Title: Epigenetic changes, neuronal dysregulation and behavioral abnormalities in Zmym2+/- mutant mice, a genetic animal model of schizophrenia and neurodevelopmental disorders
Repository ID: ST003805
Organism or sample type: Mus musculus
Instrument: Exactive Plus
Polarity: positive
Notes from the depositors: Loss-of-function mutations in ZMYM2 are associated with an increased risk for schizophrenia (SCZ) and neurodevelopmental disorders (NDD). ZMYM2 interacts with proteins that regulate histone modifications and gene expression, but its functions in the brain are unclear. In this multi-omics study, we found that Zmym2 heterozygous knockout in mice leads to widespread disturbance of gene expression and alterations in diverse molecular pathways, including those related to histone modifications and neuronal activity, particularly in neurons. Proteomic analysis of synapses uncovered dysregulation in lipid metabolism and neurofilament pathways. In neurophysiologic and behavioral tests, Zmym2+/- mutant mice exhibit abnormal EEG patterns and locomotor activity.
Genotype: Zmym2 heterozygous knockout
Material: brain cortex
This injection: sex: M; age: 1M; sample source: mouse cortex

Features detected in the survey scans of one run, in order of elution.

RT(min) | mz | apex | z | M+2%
0.37 | 236.066 | 8.0e4 | - | -
0.39 | 449.153 | 7.1e5 | - | -
0.45 | 450.156 | 1.6e5 | 1 | -
0.55 | 429.239 | 1.3e5 | 1 | 6
0.56 | 290.846 | 2.2e5 | - | -
0.56 | 274.873 | 1.8e5 | - | -
0.56 | 265.111 | 2.2e5 | 1 | 5
0.57 | 364.052 | 1.3e5 | 1 | 9
0.57 | 380.026 | 1.2e5 | 1 | 12
0.57 | 222.987 | 2.0e5 | 1 | 16
0.57 | 260.196 | 1.0e5 | 1 | -
0.57 | 222.028 | 4.9e5 | 1 | 7
0.57 | 449.116 | 2.2e5 | 1 | 5
0.57 | 465.090 | 9.6e4 | - | -
0.57 | 459.036 | 7.9e4 | - | -
0.57 | 361.039 | 7.7e4 | - | -
0.58 | 280.091 | 7.0e5 | 1 | -
0.58 | 323.083 | 2.5e5 | 1 | 8
0.58 | 454.153 | 2.1e5 | 1 | -
0.58 | 307.109 | 1.5e5 | - | -
0.58 | 433.143 | 1.0e5 | - | -
0.58 | 339.057 | 8.6e4 | - | -
0.58 | 432.171 | 2.8e5 | 1 | 7
0.58 | 448.098 | 2.0e5 | 1 | 12
0.58 | 438.179 | 1.8e5 | 1 | -
0.58 | 282.048 | 1.7e5 | 1 | 7
0.58 | 301.101 | 1.2e5 | - | -
0.58 | 432.124 | 9.3e4 | - | -
0.58 | 317.028 | 9.2e4 | - | -
0.58 | 464.072 | 7.8e4 | - | -
0.58 | 563.240 | 7.4e4 | 1 | -
0.59 | 285.127 | 7.0e5 | 1 | -
0.59 | 416.197 | 4.6e5 | 1 | -
0.59 | 231.170 | 1.9e5 | 1 | -
0.59 | 389.179 | 1.4e5 | 1 | -
0.59 | 547.266 | 1.4e5 | 1 | -
0.59 | 397.143 | 9.9e4 | 1 | -
0.59 | 315.142 | 1.2e5 | 1 | -
0.59 | 249.156 | 7.9e4 | - | -
0.60 | 282.119 | 1.3e5 | 1 | -
0.60 | 525.285 | 7.9e4 | 1 | -
0.62 | 245.160 | 1.0e5 | 1 | -
0.62 | 438.113 | 9.9e4 | 1 | 8
0.62 | 248.148 | 7.7e4 | - | -
0.64 | 284.098 | 1.9e5 | 1 | -
0.64 | 269.087 | 4.3e5 | 1 | -
0.64 | 422.139 | 3.3e5 | 1 | 3
0.65 | 372.151 | 3.0e5 | 1 | 4
0.65 | 415.156 | 7.6e4 | 1 | -
0.65 | 229.154 | 2.4e5 | 1 | -
0.66 | 559.150 | 5.7e5 | 1 | 5
0.67 | 327.140 | 1.5e5 | 1 | -
0.67 | 262.164 | 3.3e5 | 1 | -
0.67 | 322.054 | 1.6e5 | 1 | 7
0.68 | 306.080 | 8.6e4 | 1 | -
0.70 | 268.104 | 3.5e5 | 1 | -
0.70 | 229.031 | 1.7e5 | 1 | -
0.74 | 291.047 | 2.8e5 | 1 | 8
0.74 | 411.112 | 2.7e5 | 1 | 3
0.75 | 488.156 | 1.1e5 | 1 | 5
0.78 | 527.158 | 7.2e4 | 1 | -
0.80 | 220.117 | 4.3e5 | 1 | -
0.80 | 388.254 | 2.7e5 | 1 | -
0.80 | 300.201 | 1.1e5 | 1 | -
0.80 | 287.081 | 9.1e4 | - | -
0.80 | 509.148 | 8.7e4 | 1 | -
0.80 | 283.175 | 7.2e4 | 1 | -
0.80 | 252.108 | 4.0e5 | 1 | -
0.80 | 242.100 | 3.8e5 | 1 | -
0.80 | 344.228 | 1.7e5 | 1 | -
0.80 | 239.148 | 1.4e5 | - | -
0.80 | 491.137 | 1.3e5 | 1 | -
0.80 | 305.063 | 1.0e5 | 1 | -
0.80 | 316.211 | 8.8e4 | 1 | -
0.80 | 446.259 | 8.6e4 | 1 | -
0.80 | 232.144 | 7.2e4 | - | -
0.81 | 264.217 | 7.1e5 | 1 | -
0.81 | 302.065 | 6.2e5 | 1 | 32
0.81 | 432.280 | 6.0e5 | 1 | 3
0.81 | 470.145 | 2.9e5 | 1 | -
0.81 | 273.037 | 1.6e5 | - | -
0.81 | 262.201 | 1.4e5 | 1 | -
0.81 | 340.021 | 1.2e5 | 1 | 39
0.81 | 260.222 | 3.1e5 | 1 | -
0.81 | 228.196 | 9.3e4 | - | -
0.81 | 298.096 | 8.7e4 | 1 | -
0.81 | 490.286 | 8.7e4 | 1 | -
0.82 | 292.248 | 9.4e4 | 1 | -
0.83 | 476.306 | 3.5e5 | 1 | 4
0.91 | 520.332 | 1.1e5 | - | -
2.43 | 264.216 | 1.1e5 | - | -
2.48 | 246.206 | 3.6e5 | 1 | -
2.49 | 278.232 | 6.6e5 | 1 | -
2.63 | 292.248 | 3.3e5 | 1 | -
2.66 | 476.306 | 7.2e4 | 1 | -
2.69 | 271.115 | 1.3e5 | - | -
2.72 | 260.222 | 1.5e5 | 1 | -
2.73 | 520.333 | 8.7e4 | 1 | -
2.78 | 379.248 | 8.9e4 | 2 | -
2.80 | 564.359 | 8.2e4 | 1 | -
2.84 | 401.262 | 1.1e5 | 2 | -
2.89 | 273.019 | 2.4e5 | 1 | -
2.89 | 251.037 | 1.4e5 | - | -
2.89 | 423.275 | 1.2e5 | 2 | -
2.93 | 285.130 | 1.3e5 | 1 | -
2.94 | 445.288 | 1.2e5 | 2 | -
2.97 | 329.157 | 1.3e5 | 1 | -
2.98 | 467.301 | 1.3e5 | 2 | -
3.00 | 424.051 | 2.4e5 | 1 | 9
3.01 | 306.263 | 7.2e5 | 1 | 2
3.01 | 274.237 | 2.9e5 | 1 | -
3.01 | 401.262 | 8.8e4 | - | -
3.02 | 489.314 | 1.2e5 | 2 | -
3.05 | 246.160 | 1.0e5 | 1 | -
3.05 | 423.275 | 9.6e4 | - | -
3.05 | 318.263 | 1.3e5 | - | -
3.06 | 580.040 | 1.9e5 | 1 | 15
3.06 | 468.244 | 1.1e5 | - | -
3.07 | 511.327 | 1.3e5 | 2 | -
3.07 | 317.120 | 2.7e5 | 1 | -
3.07 | 286.237 | 1.4e5 | - | -
3.08 | 445.288 | 1.1e5 | 2 | -
3.08 | 533.842 | 8.3e4 | - | -
3.09 | 269.136 | 9.7e4 | - | -
3.09 | 533.341 | 1.3e5 | - | -
3.11 | 467.301 | 1.1e5 | 2 | -
3.11 | 555.353 | 1.2e5 | 2 | -
3.13 | 489.314 | 1.1e5 | 1 | -
3.13 | 240.207 | 8.3e4 | 1 | -
3.14 | 577.366 | 1.1e5 | 2 | -
3.15 | 233.078 | 1.1e5 | 1 | -
3.16 | 244.190 | 1.8e5 | - | -
3.16 | 298.198 | 1.4e5 | - | -
3.16 | 511.327 | 1.1e5 | 1 | -
3.16 | 599.380 | 1.1e5 | 1 | -
3.17 | 323.146 | 7.4e4 | - | -
3.18 | 241.203 | 1.3e5 | 2 | -
3.18 | 533.340 | 1.2e5 | 1 | -
3.18 | 621.393 | 8.4e4 | 2 | -
3.19 | 288.253 | 4.0e5 | 1 | -
3.19 | 555.353 | 1.2e5 | 2 | -
3.20 | 311.146 | 1.9e5 | - | -
3.20 | 308.170 | 1.0e5 | - | -
3.20 | 291.143 | 7.6e4 | - | -
3.20 | 302.196 | 7.5e4 | - | -
3.21 | 227.126 | 1.1e5 | 1 | -
3.21 | 577.366 | 1.0e5 | 2 | -
3.21 | 304.248 | 9.5e4 | 1 | -
3.22 | 334.186 | 1.6e5 | - | -
3.22 | 339.141 | 1.1e5 | - | -
3.22 | 367.172 | 1.0e5 | - | -
3.23 | 258.242 | 7.3e4 | - | -
3.24 | 399.199 | 1.0e5 | - | -
3.24 | 276.253 | 8.3e4 | - | -
3.24 | 244.227 | 7.2e4 | - | -
3.25 | 621.392 | 9.9e4 | 2 | -
3.26 | 309.227 | 1.7e5 | - | -
3.27 | 413.178 | 1.1e5 | - | -
3.27 | 643.406 | 9.1e4 | 2 | -
3.27 | 327.178 | 8.9e4 | - | -
3.27 | 665.419 | 8.8e4 | 2 | -
3.27 | 327.141 | 6.1e5 | 1 | 3
3.27 | 508.326 | 9.2e4 | - | -
3.28 | 401.178 | 2.8e5 | 1 | -
3.28 | 295.152 | 1.0e5 | - | -
3.28 | 396.222 | 7.3e4 | - | -
3.29 | 464.299 | 9.3e4 | - | -
3.30 | 341.157 | 1.6e5 | - | -
3.30 | 332.279 | 1.1e5 | - | -
3.30 | 254.172 | 2.1e5 | - | -
3.30 | 487.049 | 1.0e5 | 1 | -
3.30 | 268.019 | 1.0e5 | - | -
3.30 | 253.143 | 9.9e4 | - | -
3.30 | 482.094 | 9.8e4 | 1 | -
3.30 | 478.975 | 8.8e4 | - | -
3.30 | 537.677 | 8.1e4 | - | -
3.30 | 222.146 | 7.3e4 | - | -
3.30 | 318.264 | 5.6e5 | 1 | 3
3.30 | 299.146 | 9.5e4 | - | -
3.31 | 493.650 | 8.7e4 | 3 | -
3.31 | 508.660 | 7.5e4 | - | -
3.32 | 336.201 | 2.4e5 | 1 | -
3.32 | 410.238 | 1.0e5 | - | -
3.32 | 376.232 | 8.5e4 | - | -
3.33 | 322.186 | 1.2e5 | - | -
3.33 | 508.326 | 1.1e5 | - | -
3.33 | 523.001 | 9.2e4 | 3 | -
3.34 | 415.194 | 1.7e5 | 1 | -
3.34 | 291.243 | 7.5e4 | - | -
3.34 | 369.188 | 1.5e5 | - | -
3.34 | 475.215 | 1.4e5 | 1 | -
3.34 | 236.167 | 8.4e4 | - | -
3.35 | 254.222 | 2.7e5 | - | -
3.35 | 552.352 | 7.8e4 | - | -
3.36 | 343.172 | 9.6e4 | - | -
3.36 | 381.188 | 8.2e4 | - | -
3.36 | 581.703 | 7.4e4 | - | -
3.36 | 567.027 | 7.3e4 | 3 | -
3.36 | 489.231 | 8.1e4 | 1 | -
3.36 | 420.259 | 8.0e4 | - | -
